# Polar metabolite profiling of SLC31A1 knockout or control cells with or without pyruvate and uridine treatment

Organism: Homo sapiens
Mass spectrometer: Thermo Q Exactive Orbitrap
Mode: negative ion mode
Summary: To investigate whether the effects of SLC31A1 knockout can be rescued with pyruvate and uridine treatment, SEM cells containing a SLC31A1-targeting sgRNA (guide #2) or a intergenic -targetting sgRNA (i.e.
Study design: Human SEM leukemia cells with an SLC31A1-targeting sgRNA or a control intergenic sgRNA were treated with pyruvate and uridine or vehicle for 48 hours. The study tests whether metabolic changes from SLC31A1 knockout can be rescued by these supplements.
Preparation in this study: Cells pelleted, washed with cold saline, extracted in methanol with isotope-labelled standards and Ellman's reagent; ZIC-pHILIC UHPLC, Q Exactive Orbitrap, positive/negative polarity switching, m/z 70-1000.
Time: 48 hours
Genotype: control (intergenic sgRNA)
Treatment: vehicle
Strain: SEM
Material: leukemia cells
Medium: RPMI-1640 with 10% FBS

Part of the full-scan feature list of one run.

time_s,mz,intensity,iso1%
826,395.048,8.8e4,18
826,177.030,8.2e4,-
827,271.010,1.8e5,13
829,137.025,9.0e4,-
831,170.010,1.7e5,-
831,359.063,1.2e5,16
831,377.037,7.5e4,-
834,444.025,7.9e4,-
835,275.041,7.3e5,11
835,541.068,1.3e5,25
838,89.024,5.5e5,-
838,112.988,1.9e5,-
840,80.965,6.9e5,-
841,214.000,4.8e5,8
843,116.929,2.7e5,-
843,254.982,1.7e5,-
844,369.199,8.3e4,9
844,156.078,8.1e4,-
846,131.083,6.6e5,6
849,183.113,6.9e5,-
849,138.094,1.3e5,-
849,235.079,7.8e4,-
851,195.087,2.7e5,-
851,178.060,1.3e5,-
852,405.068,9.5e4,19
854,194.906,2.6e5,-
858,417.068,1.6e5,18
863,112.988,1.5e5,-
866,507.063,1.1e5,-
869,373.042,1.1e5,14
872,111.009,5.6e5,-
872,384.004,7.4e4,20
875,254.982,1.0e5,-
879,213.982,5.2e5,-
879,366.971,1.3e5,14
880,112.988,1.8e5,-
880,168.984,1.2e5,-
880,322.981,1.1e5,-
882,432.943,1.0e5,14
882,198.955,1.0e5,-
883,378.989,1.6e5,-
883,167.976,7.8e4,-
883,212.973,7.4e4,-
885,111.009,5.7e5,-
885,89.024,4.8e5,-
885,117.019,4.2e5,-
885,275.041,1.3e5,11
886,444.948,1.1e5,20
886,105.019,6.3e5,-
886,238.892,9.2e4,-
889,362.994,8.8e5,-
889,364.992,8.6e5,17
889,275.013,7.3e5,12
889,426.937,5.5e5,-
889,259.985,3.0e5,-
889,333.019,2.2e5,-
889,276.988,1.2e5,-
889,260.992,1.2e5,-
889,245.015,1.1e5,-
889,289.029,1.0e5,-
889,228.013,9.9e4,-
889,228.932,9.1e4,-
889,350.976,7.6e4,-
894,111.009,5.4e5,-
898,503.049,9.7e4,-
903,141.002,1.5e5,-
905,228.999,1.1e5,-
905,382.966,1.0e5,-
906,335.008,1.6e5,-
908,479.068,1.0e5,23
908,111.009,5.2e5,-
910,112.988,1.5e5,-
914,112.988,1.4e5,-
916,105.019,5.6e5,-
919,80.965,6.3e5,-
920,105.019,5.8e5,-
924,135.945,7.7e4,-
925,406.903,1.3e5,-
925,112.988,1.5e5,-
927,105.019,5.8e5,-
930,363.978,2.5e5,12
934,258.921,1.8e5,-
938,117.019,3.8e5,-
942,91.022,2.8e5,-
944,99.009,4.5e5,-
944,112.988,1.6e5,-
945,89.024,4.9e5,-
945,123.999,2.7e5,-
945,381.988,1.4e5,24
947,105.019,5.6e5,-
947,111.009,5.3e5,-
947,117.019,4.0e5,-
953,112.988,1.3e5,-
959,111.009,4.9e5,-
959,101.024,2.7e5,-
961,105.019,5.6e5,-
961,533.059,9.1e4,22
962,91.022,2.9e5,-
964,298.914,8.2e4,-
970,111.009,4.8e5,-
972,99.009,4.6e5,-
972,112.988,1.4e5,-
973,250.948,1.5e5,-
975,173.958,8.4e4,-
976,111.009,5.0e5,-
978,154.948,2.9e5,-
978,109.041,1.9e5,-
978,112.988,1.5e5,-
979,237.125,1.1e5,-
981,89.024,5.1e5,-
981,117.019,3.9e5,6
981,101.024,2.7e5,-
983,80.965,6.4e5,-
983,105.019,5.9e5,-
983,111.009,4.9e5,-
983,99.009,4.6e5,-
983,328.926,2.0e5,-
983,357.011,8.6e4,-
987,172.958,7.8e5,-
987,123.999,2.6e5,-
987,232.925,1.2e5,-
990,111.009,5.1e5,-
990,117.019,4.2e5,-
990,91.022,2.9e5,-
992,121.030,2.7e5,-
992,112.988,1.3e5,-
993,76.970,3.0e5,-
997,105.019,5.9e5,-
997,117.019,4.0e5,-
997,112.988,1.2e5,-
998,99.009,4.4e5,-
1000,121.030,2.7e5,-
1003,99.009,4.1e5,-
1003,117.019,3.9e5,-
1011,123.999,2.6e5,-
1012,105.019,5.5e5,-
1012,111.009,4.9e5,-
1012,91.022,2.7e5,-
1015,112.988,1.3e5,-
1017,105.019,5.6e5,-
1017,99.009,4.4e5,-
1021,111.009,4.6e5,-
1021,154.960,9.7e4,-
1023,117.019,3.9e5,-
1026,111.009,4.9e5,-
1031,112.988,1.1e5,-
1031,314.886,9.1e4,-
1032,117.019,4.0e5,-
1034,365.993,1.6e5,13
1034,172.971,1.1e5,-
1037,112.988,1.2e5,-
1039,105.019,5.4e5,-
1039,99.009,4.2e5,-
1039,117.019,3.9e5,-
1039,254.919,9.3e4,-
1043,204.913,9.5e4,-
1043,180.958,9.4e4,-
1045,100.986,2.3e5,-
1046,112.988,1.3e5,-
1046,244.906,9.1e4,-
1049,94.993,2.6e5,-
1051,105.019,5.4e5,-
1053,111.009,5.0e5,-
1053,117.019,4.3e5,-
1053,112.988,1.3e5,-
1057,123.999,2.3e5,-
1057,944.029,2.0e5,-
1057,706.784,8.4e4,-
1059,144.976,8.6e5,-
1059,89.024,5.0e5,-
1059,200.998,1.6e5,-
1059,825.064,1.2e5,-
1059,931.195,8.1e4,-
1059,739.763,7.6e4,-
1060,103.028,7.8e4,-
1062,127.004,4.5e5,-
1062,121.030,3.2e5,-
1062,182.923,2.2e5,-
1062,162.950,1.5e5,-
1062,122.971,1.3e5,-
1062,188.930,1.3e5,-
1062,103.413,7.4e4,-
1063,226.018,1.4e6,-
1063,115.004,1.9e5,-
1063,96.977,1.7e5,-
1063,478.857,8.5e4,-
1063,386.882,7.6e4,-
1065,162.953,5.2e5,-
1065,812.749,1.1e5,-
1065,123.056,1.1e5,-
1065,219.969,9.5e4,-
1065,114.020,9.3e4,-
1066,246.898,5.2e5,-
1066,150.963,2.6e5,-
1066,163.015,2.4e5,-
1066,188.956,1.6e5,-
1066,375.871,1.2e5,-
1066,228.014,8.8e4,-
1066,667.285,7.9e4,-
1067,266.929,1.4e5,-
